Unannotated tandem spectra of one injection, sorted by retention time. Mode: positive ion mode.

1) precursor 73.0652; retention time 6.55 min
strong (>30%): 73.065 55.055
medium (5-30%): 56.050

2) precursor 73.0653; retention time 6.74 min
strong (>30%): 73.065 55.055
medium (5-30%): 56.050 56.966

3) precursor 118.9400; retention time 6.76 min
strong (>30%): 91.055
medium (5-30%): 58.066 102.013 78.997 90.948 72.938 97.008 56.943
weak (<5%): 57.070 59.074 100.113 113.933 56.965 55.055

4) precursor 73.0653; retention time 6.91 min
strong (>30%): 73.065 55.055
medium (5-30%): 56.965 57.628

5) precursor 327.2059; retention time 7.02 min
strong (>30%): 98.984 121.065
medium (5-30%): 327.205
weak (<5%): 198.112 283.348 204.005 129.102 81.072

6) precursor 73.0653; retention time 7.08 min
strong (>30%): 73.065 55.055
medium (5-30%): 56.050 71.027 58.725 69.908 71.326 56.926

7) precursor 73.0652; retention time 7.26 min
strong (>30%): 73.065 55.055
medium (5-30%): 56.050 64.086 51.639

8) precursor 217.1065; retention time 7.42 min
strong (>30%): 69.070 217.105 173.080 155.070 111.117 111.044
medium (5-30%): 89.060 83.050 129.055 129.070 131.001 73.066
weak (<5%): 57.071 101.060

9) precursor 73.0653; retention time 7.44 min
strong (>30%): 73.065 55.055
medium (5-30%): 56.050

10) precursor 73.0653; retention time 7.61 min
strong (>30%): 73.065
medium (5-30%): 55.055 56.050 50.454 58.293

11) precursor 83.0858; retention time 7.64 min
strong (>30%): 55.055
medium (5-30%): 73.236 70.520 64.574

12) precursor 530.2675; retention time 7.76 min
strong (>30%): 181.049
medium (5-30%): 186.106 230.095 127.032 182.053 179.070 325.092
weak (<5%): 155.070 245.118 301.177 199.060 60.081 204.198 167.070

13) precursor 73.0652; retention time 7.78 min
strong (>30%): 73.065 55.055
medium (5-30%): 56.050

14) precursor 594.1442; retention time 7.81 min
strong (>30%): 207.028 197.080
medium (5-30%): 189.018 165.054 137.060 287.054 136.076 321.021 167.070 456.091 137.023
weak (<5%): 249.040 135.044 222.077

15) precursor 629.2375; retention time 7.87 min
strong (>30%): 254.092 233.058 286.064 312.079
medium (5-30%): 179.048 162.022 266.092 354.125 322.153 380.139 196.112 76.022 255.096 181.061

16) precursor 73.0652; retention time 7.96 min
strong (>30%): 73.065 55.055
medium (5-30%): 56.050 64.533 53.179 53.773

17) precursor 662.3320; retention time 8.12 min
strong (>30%): 121.065 341.184
medium (5-30%): 203.117 324.182 220.120
weak (<5%): 342.189 323.175 122.068 219.112 135.080 176.107 202.110 181.049 312.158

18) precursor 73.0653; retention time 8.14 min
strong (>30%): 73.065
medium (5-30%): 55.055 56.050 66.035 70.951

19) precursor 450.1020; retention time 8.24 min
strong (>30%): 251.018 223.023
medium (5-30%): 136.075 179.034 386.085 205.013 287.089 340.080 252.022 177.019
weak (<5%): 241.035 161.060 153.018 149.023

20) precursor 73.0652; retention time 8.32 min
strong (>30%): 73.065
medium (5-30%): 55.055 56.050 53.953

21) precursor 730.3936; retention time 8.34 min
strong (>30%): 121.065 341.184
medium (5-30%): 203.117 220.120 324.182 311.055
weak (<5%): 312.057 323.175 342.187 219.113 176.107 202.110 122.068 135.080

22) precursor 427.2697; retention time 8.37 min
strong (>30%): 196.112 336.169 268.107 264.174
medium (5-30%): 322.154 337.172 340.163 282.185 187.112 269.112 197.116 354.181 323.157
weak (<5%): 341.170

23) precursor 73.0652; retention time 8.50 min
strong (>30%): 73.065
medium (5-30%): 56.050 68.749 55.055 57.071 53.419 54.230

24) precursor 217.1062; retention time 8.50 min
strong (>30%): 155.070 217.105 173.081 69.071 111.044 111.117
medium (5-30%): 83.050 89.060 101.060 199.096 135.117
weak (<5%): 83.086 55.055 81.070

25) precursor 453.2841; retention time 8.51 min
strong (>30%): 336.169
medium (5-30%): 268.108 322.155 337.171 340.166
weak (<5%): 200.845 283.143 366.065 321.148 256.110 244.919 334.682 198.001 171.102

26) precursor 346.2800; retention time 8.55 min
strong (>30%): 75.027 304.230 286.219 117.073
medium (5-30%): 93.037 305.232 287.223 230.211
weak (<5%): 76.026 260.241 301.178 245.118 90.020 132.895

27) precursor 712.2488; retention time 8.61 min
strong (>30%): 256.107
medium (5-30%): 268.107 297.039 257.111 255.098 324.170
weak (<5%): 69.071 254.093 298.044 191.179 269.110 185.070

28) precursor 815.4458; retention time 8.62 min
strong (>30%): 336.169
medium (5-30%): 268.107 322.153 340.164 337.172 283.143
weak (<5%): 321.146 352.164 308.174 390.216 341.167 269.108 323.162 334.153

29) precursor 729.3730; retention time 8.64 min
strong (>30%): 336.169 254.092
medium (5-30%): 322.154 268.107 266.092 340.164 337.173 283.143
weak (<5%): 321.146 69.070 255.095 352.164 334.154 226.096

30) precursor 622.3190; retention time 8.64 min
strong (>30%): 523.252 452.215
medium (5-30%): 622.318 524.258 477.246 406.209
weak (<5%): 358.171 305.147 441.175 256.107 457.250 434.204 540.253 453.224

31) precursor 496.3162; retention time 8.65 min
strong (>30%): 406.248 264.174 282.184 214.122
medium (5-30%): 332.236 407.252 342.179 350.247 270.123 336.169 196.111 265.178 279.198 392.233

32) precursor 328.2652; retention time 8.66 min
strong (>30%): 75.027 311.054 98.984 93.037
medium (5-30%): 117.073 304.229 286.220
weak (<5%): 81.070 259.115 76.026 258.113 109.065 305.230 289.721

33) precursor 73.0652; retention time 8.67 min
strong (>30%): 73.065
medium (5-30%): 55.055 56.050 53.568

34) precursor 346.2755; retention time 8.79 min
strong (>30%): 75.027 304.229 286.219 93.037
medium (5-30%): 117.073 305.233 287.221 230.211
weak (<5%): 242.230 76.026 260.241 235.097 301.181

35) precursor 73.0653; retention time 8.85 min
strong (>30%): 73.065
medium (5-30%): 56.050 55.055 71.274 64.117

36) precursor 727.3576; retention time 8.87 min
strong (>30%): 334.153
medium (5-30%): 320.138 338.148 237.138 266.092 335.156 319.130
weak (<5%): 332.138 254.092 69.071 350.147 321.142 339.151 388.201

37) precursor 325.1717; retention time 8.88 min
strong (>30%): 256.106 255.096 268.105
medium (5-30%): 69.070 257.112 227.100 228.102 269.111 267.095 185.071 254.091 70.074 226.097
weak (<5%): 156.064

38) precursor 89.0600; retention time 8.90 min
strong (>30%): 72.045 61.029
medium (5-30%): 72.081 89.060

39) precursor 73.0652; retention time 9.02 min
strong (>30%): 73.065
medium (5-30%): 56.050 55.055 62.894 52.652

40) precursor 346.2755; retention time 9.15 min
strong (>30%): 75.027 304.229 286.219 93.037
medium (5-30%): 117.073 305.232 287.222
weak (<5%): 242.229 230.211 76.026 260.240 301.180 296.063 57.070

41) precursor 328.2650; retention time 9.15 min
strong (>30%): 75.026 93.037
medium (5-30%): 98.984 117.073 304.228 286.218 199.130
weak (<5%): 311.056 198.128 76.026 305.231 130.065 242.229 271.125

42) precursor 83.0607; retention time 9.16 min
strong (>30%): 83.061 55.055
medium (5-30%): 56.050 74.097 56.935

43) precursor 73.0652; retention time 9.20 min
strong (>30%): 73.065 56.050
medium (5-30%): 66.565

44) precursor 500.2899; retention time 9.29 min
strong (>30%): 500.288 236.148
medium (5-30%): 237.153 429.237 350.745 386.788
weak (<5%): 481.865

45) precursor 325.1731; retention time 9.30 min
strong (>30%): 256.107 268.107 69.070
medium (5-30%): 255.099 257.111 269.110 185.070
weak (<5%): 156.068 325.172 198.127 130.065 70.074 238.097 239.081

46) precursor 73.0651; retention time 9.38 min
strong (>30%): 73.065
medium (5-30%): 55.055 67.114 54.854

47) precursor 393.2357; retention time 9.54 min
strong (>30%): 268.107 256.107 336.168
medium (5-30%): 269.111 324.168 69.070 323.161 337.172 257.111 255.099 267.096 280.107 325.172 308.138

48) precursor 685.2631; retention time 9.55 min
strong (>30%): 297.148 297.075 296.067 241.085
medium (5-30%): 298.152
weak (<5%): 242.091 295.060 298.079 295.131 322.154 149.023 334.152

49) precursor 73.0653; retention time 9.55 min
strong (>30%): 73.065
medium (5-30%): 56.050 52.512 70.609 57.855 53.516

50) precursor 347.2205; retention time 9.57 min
strong (>30%): 245.117 75.027
medium (5-30%): 286.219 304.229 175.039 227.106 189.054 292.190 246.120 83.086 93.037 179.033 117.073 287.221

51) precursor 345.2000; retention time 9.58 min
strong (>30%): 75.027 304.229 243.101 286.219 201.054 117.073
medium (5-30%): 93.037 289.143 261.111 215.106 233.117 244.104 225.090 217.085

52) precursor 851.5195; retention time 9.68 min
strong (>30%): 338.185 270.123 266.190 198.127 210.127
medium (5-30%): 278.190 406.248 339.188 334.251 258.123 326.185 211.133
weak (<5%): 130.065 282.123

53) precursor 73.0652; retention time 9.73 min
strong (>30%): 73.065
medium (5-30%): 56.050 51.590

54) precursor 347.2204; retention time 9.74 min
strong (>30%): 245.117 75.027
medium (5-30%): 304.229 286.219 175.039 227.106 189.054 83.086 246.120 93.037 117.073 179.034 177.054 201.090

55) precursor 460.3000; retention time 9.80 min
strong (>30%): 336.169 264.174
medium (5-30%): 324.169 392.231 391.224 332.235 268.107 404.233 337.172 348.169 323.161 335.161 334.251 256.107

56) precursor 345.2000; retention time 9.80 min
strong (>30%): 75.027 304.229 286.219 243.101 117.073 201.054
medium (5-30%): 93.037 289.142 261.112 215.106 230.211 233.117 244.105
weak (<5%): 217.086

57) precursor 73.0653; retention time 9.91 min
strong (>30%): 73.065
medium (5-30%): 56.050 55.055 62.387 60.262

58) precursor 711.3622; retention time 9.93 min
strong (>30%): 334.153 254.092 266.092 322.154
medium (5-30%): 237.138 335.156 267.095 321.145 255.095 75.026 253.085 69.070
weak (<5%): 323.157 278.091

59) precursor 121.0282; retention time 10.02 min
strong (>30%): 93.070 121.029
medium (5-30%): 83.096 59.050

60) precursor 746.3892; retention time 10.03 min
strong (>30%): 121.065
medium (5-30%): 357.179 160.076 323.174 147.080 176.107 341.184 162.091
weak (<5%): 135.080 203.117 122.068 190.122 294.147 201.102

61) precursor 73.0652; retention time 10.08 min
strong (>30%): 73.065
medium (5-30%): 56.050

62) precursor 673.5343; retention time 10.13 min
strong (>30%): 75.027 117.073
medium (5-30%): 93.037 304.230 286.219 328.266 360.236
weak (<5%): 298.152 305.230 367.393 264.864 143.063 76.026 184.009

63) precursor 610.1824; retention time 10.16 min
strong (>30%): 355.068 73.047 285.009 221.084 239.094 299.061 91.058 268.978 149.045
medium (5-30%): 356.067 418.997 286.009 167.055 281.051

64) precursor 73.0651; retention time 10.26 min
strong (>30%): 73.065
medium (5-30%): 56.050 52.091 60.263 61.385

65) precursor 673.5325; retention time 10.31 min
strong (>30%): 75.027 117.073 93.037
medium (5-30%): 304.227 286.218 243.101 328.265
weak (<5%): 360.237 209.073 83.005

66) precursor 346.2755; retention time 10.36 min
strong (>30%): 75.027 286.219 304.229
medium (5-30%): 117.073 93.037 201.054 243.101 245.116 287.221 305.232
weak (<5%): 242.229 230.211 261.110 202.058

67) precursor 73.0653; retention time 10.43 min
strong (>30%): 73.065 55.055
medium (5-30%): 56.050 55.613 55.790

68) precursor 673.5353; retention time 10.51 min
strong (>30%): 75.027 117.073
medium (5-30%): 93.037 304.230 286.219 328.265
weak (<5%): 360.237 76.026 537.864 610.797

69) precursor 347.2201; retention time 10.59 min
strong (>30%): 245.117 75.027
medium (5-30%): 286.219 175.039 304.230 227.106 189.054 93.037 83.086 117.073 179.034 246.120 201.091 217.122

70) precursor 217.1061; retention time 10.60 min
strong (>30%): 217.105 155.070 173.081 111.044
medium (5-30%): 69.070 83.049 111.117 101.060

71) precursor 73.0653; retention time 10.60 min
strong (>30%): 73.065

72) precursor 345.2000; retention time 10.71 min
strong (>30%): 75.027 304.229 286.219 117.073
medium (5-30%): 93.037 243.101 201.054 230.211
weak (<5%): 261.112 289.143 215.106 242.229 233.116 260.239

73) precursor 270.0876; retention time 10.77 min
strong (>30%): 270.088 230.211
medium (5-30%): 215.107 148.810 242.991 62.024
weak (<5%): 50.961 68.968

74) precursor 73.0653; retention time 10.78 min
strong (>30%): 73.065
medium (5-30%): 50.689

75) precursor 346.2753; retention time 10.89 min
strong (>30%): 75.027 286.219 304.229
medium (5-30%): 93.037 117.073 287.221 305.232 245.117 230.211
weak (<5%): 242.229 76.026 260.239 76.030 83.086

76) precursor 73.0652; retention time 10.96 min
strong (>30%): 73.065 56.510

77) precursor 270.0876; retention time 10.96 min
strong (>30%): 270.088
medium (5-30%): 230.211
weak (<5%): 241.085 62.024 227.068

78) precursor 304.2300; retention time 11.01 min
strong (>30%): 304.230 286.219 247.133 229.122
medium (5-30%): 177.091 137.059 248.136 161.059 230.125 287.222 175.075 75.026 163.076 285.184

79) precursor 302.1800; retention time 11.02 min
strong (>30%): 245.117 247.132 229.122
medium (5-30%): 246.120 161.059 177.091 137.059 189.054 175.075 217.122 227.106 163.075 173.059 285.184

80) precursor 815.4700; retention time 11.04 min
strong (>30%): 121.065
medium (5-30%): 357.179 323.174 160.076 294.149 162.091 122.068 569.396
weak (<5%): 341.186 176.107 147.080 358.182 201.103 174.091

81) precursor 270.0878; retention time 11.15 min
strong (>30%): 270.088
medium (5-30%): 230.210
weak (<5%): 66.893 52.985

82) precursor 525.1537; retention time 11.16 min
strong (>30%): 270.088
medium (5-30%): 256.073 271.091
weak (<5%): 269.082 455.760 148.816 372.373 182.056 79.998 90.022 141.976

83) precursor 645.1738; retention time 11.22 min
strong (>30%): 270.088 271.059
medium (5-30%): 105.034 271.091
weak (<5%): 376.094 89.060 269.080 272.063

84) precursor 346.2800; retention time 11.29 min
strong (>30%): 75.027 304.229 286.219 261.111 117.073
medium (5-30%): 93.037 245.116 305.232 262.115 273.111 83.086 189.090 287.221 230.211

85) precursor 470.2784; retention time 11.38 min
strong (>30%): 401.209 346.153 334.154 386.182
medium (5-30%): 402.213 333.146 332.137 345.149 335.155 140.068 436.676 318.123 329.990 467.041

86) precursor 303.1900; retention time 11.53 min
strong (>30%): 247.132
medium (5-30%): 248.136 286.219 229.122 303.194
weak (<5%): 161.059 145.064 246.120 173.059 69.070 111.117 217.121 249.148 75.027

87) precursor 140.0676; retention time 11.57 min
strong (>30%): 140.068 74.097
medium (5-30%): 98.984
weak (<5%): 95.086 59.902

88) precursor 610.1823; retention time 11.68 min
strong (>30%): 355.068 73.047 285.009 221.084 239.094 268.977 299.060 91.058
medium (5-30%): 149.045 356.070 418.996 281.052 167.056 344.976

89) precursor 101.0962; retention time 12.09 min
strong (>30%): 59.061 58.066
medium (5-30%): 59.074 64.008

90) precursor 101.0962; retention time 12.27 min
strong (>30%): 59.061
medium (5-30%): 58.066 84.090 66.999

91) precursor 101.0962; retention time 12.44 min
strong (>30%): 59.061
medium (5-30%): 58.066 74.097 56.916

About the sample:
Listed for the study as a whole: Bacteria, Fungi
Instrument: Q Exactive Plus
Setting: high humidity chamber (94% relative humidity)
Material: building material coupon swab
Study: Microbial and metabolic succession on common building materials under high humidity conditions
